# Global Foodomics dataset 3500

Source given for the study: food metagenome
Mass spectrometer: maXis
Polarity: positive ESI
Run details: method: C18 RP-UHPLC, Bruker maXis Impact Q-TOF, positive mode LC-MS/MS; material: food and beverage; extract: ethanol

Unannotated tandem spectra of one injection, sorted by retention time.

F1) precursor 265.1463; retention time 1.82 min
BEGIN PEAKS
mz 91.0543 abund 66
mz 105.0669 abund 40
mz 117.0333 abund 354
mz 119.0880 abund 78
mz 121.0637 abund 41
mz 131.0868 abund 65
mz 135.0794 abund 74
mz 145.0284 abund 905
mz 146.0317 abund 47
mz 149.0593 abund 228
mz 150.0646 abund 45
mz 159.0798 abund 64
mz 177.0551 abund 999
mz 178.0570 abund 141
mz 199.1106 abund 43
END PEAKS

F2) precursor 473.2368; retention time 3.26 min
BEGIN PEAKS
mz 85.0301 abund 33
mz 97.0308 abund 28
mz 109.0297 abund 33
mz 127.0368 abund 36
mz 133.0614 abund 27
mz 147.0448 abund 41
mz 150.0902 abund 34
mz 161.0601 abund 151
mz 193.0866 abund 38
mz 201.0399 abund 29
mz 203.0542 abund 55
mz 207.1371 abund 35
mz 223.0923 abund 162
mz 225.1086 abund 33
mz 269.1104 abund 27
mz 271.0432 abund 29
mz 293.1714 abund 144
mz 295.1877 abund 244
mz 296.1913 abund 28
mz 431.1510 abund 58
mz 431.1866 abund 55
mz 470.2085 abund 27
mz 471.2122 abund 34
mz 473.2365 abund 999
END PEAKS

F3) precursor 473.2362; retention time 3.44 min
BEGIN PEAKS
mz 127.0404 abund 15
mz 131.0524 abund 32
mz 141.0520 abund 52
mz 147.0468 abund 12
mz 148.0417 abund 14
mz 153.0941 abund 24
mz 169.0438 abund 28
mz 201.0367 abund 32
mz 203.0534 abund 193
mz 204.0534 abund 21
mz 205.1215 abund 15
mz 211.0724 abund 13
mz 223.0946 abund 22
mz 223.1320 abund 21
mz 225.1108 abund 157
mz 226.1145 abund 25
mz 227.1216 abund 11
mz 251.0816 abund 11
mz 271.0429 abund 16
mz 275.1599 abund 26
mz 293.1734 abund 175
mz 294.1754 abund 28
mz 295.1886 abund 266
mz 296.1910 abund 49
mz 299.1101 abund 19
mz 355.1736 abund 62
mz 431.1800 abund 12
mz 471.1770 abund 17
mz 471.2213 abund 89
mz 473.2373 abund 999
END PEAKS

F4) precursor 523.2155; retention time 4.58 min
BEGIN PEAKS
mz 133.1022 abund 77
mz 175.0394 abund 43
mz 207.0660 abund 97
mz 245.0647 abund 115
mz 259.1665 abund 77
mz 261.1806 abund 55
mz 271.0448 abund 41
mz 277.1770 abund 212
mz 279.1947 abund 69
mz 287.0356 abund 72
mz 289.0531 abund 422
mz 421.2181 abund 87
mz 437.1778 abund 51
mz 439.2315 abund 323
mz 440.2350 abund 53
mz 441.2468 abund 114
mz 463.2312 abund 164
mz 479.2296 abund 53
mz 481.2415 abund 999
mz 482.2433 abund 196
mz 483.2568 abund 498
mz 489.2098 abund 99
mz 507.2203 abund 317
mz 508.2249 abund 74
mz 523.2148 abund 77
END PEAKS

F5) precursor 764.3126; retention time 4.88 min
BEGIN PEAKS
mz 121.1003 abund 78
mz 127.0397 abund 60
mz 145.0510 abund 75
mz 149.0907 abund 61
mz 177.0532 abund 56
mz 274.1085 abund 999
mz 275.1134 abund 93
mz 275.1997 abund 72
mz 285.1184 abund 59
mz 286.1115 abund 65
mz 351.1973 abund 63
mz 368.2261 abund 115
mz 384.1700 abund 74
mz 453.2422 abund 419
mz 454.2445 abund 166
mz 473.1247 abund 59
mz 600.2996 abund 169
mz 601.2950 abund 75
mz 761.3151 abund 46
END PEAKS

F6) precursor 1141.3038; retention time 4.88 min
BEGIN PEAKS
mz 345.0974 abund 999
mz 346.1008 abund 190
mz 347.0785 abund 87
mz 777.2222 abund 71
mz 795.2339 abund 440
mz 796.2379 abund 165
mz 797.2394 abund 46
END PEAKS

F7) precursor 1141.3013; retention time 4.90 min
BEGIN PEAKS
mz 345.0976 abund 999
mz 346.1006 abund 199
mz 347.0787 abund 84
mz 777.2205 abund 73
mz 795.2341 abund 383
mz 796.2370 abund 168
mz 797.2380 abund 42
END PEAKS

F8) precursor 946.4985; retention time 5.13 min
BEGIN PEAKS
mz 149.0977 abund 25
mz 207.0696 abund 29
mz 345.0981 abund 35
mz 943.3223 abund 41
mz 946.5018 abund 999
END PEAKS

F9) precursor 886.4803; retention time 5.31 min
BEGIN PEAKS
mz 451.7250 abund 7
mz 866.5024 abund 7
mz 886.4799 abund 999
END PEAKS

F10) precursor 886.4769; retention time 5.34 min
BEGIN PEAKS
mz 177.0529 abund 8
mz 345.0964 abund 9
mz 375.0990 abund 9
mz 886.4786 abund 999
END PEAKS

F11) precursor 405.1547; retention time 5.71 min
BEGIN PEAKS
mz 183.0307 abund 79
mz 191.0686 abund 63
mz 208.0364 abund 73
mz 211.0248 abund 389
mz 226.0464 abund 289
mz 227.0486 abund 45
mz 229.0349 abund 78
mz 241.0708 abund 999
mz 242.0692 abund 96
mz 327.0876 abund 72
mz 339.0859 abund 51
mz 345.0952 abund 121
mz 355.0794 abund 96
mz 357.0965 abund 65
mz 358.0660 abund 58
mz 369.0969 abund 94
mz 370.1096 abund 67
mz 373.0920 abund 826
mz 374.0960 abund 159
mz 387.1075 abund 158
mz 388.1161 abund 135
mz 403.1397 abund 447
END PEAKS

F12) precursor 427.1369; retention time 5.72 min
BEGIN PEAKS
mz 395.0742 abund 999
mz 396.0795 abund 123
mz 397.0819 abund 68
mz 410.0977 abund 99
mz 425.1213 abund 190
END PEAKS
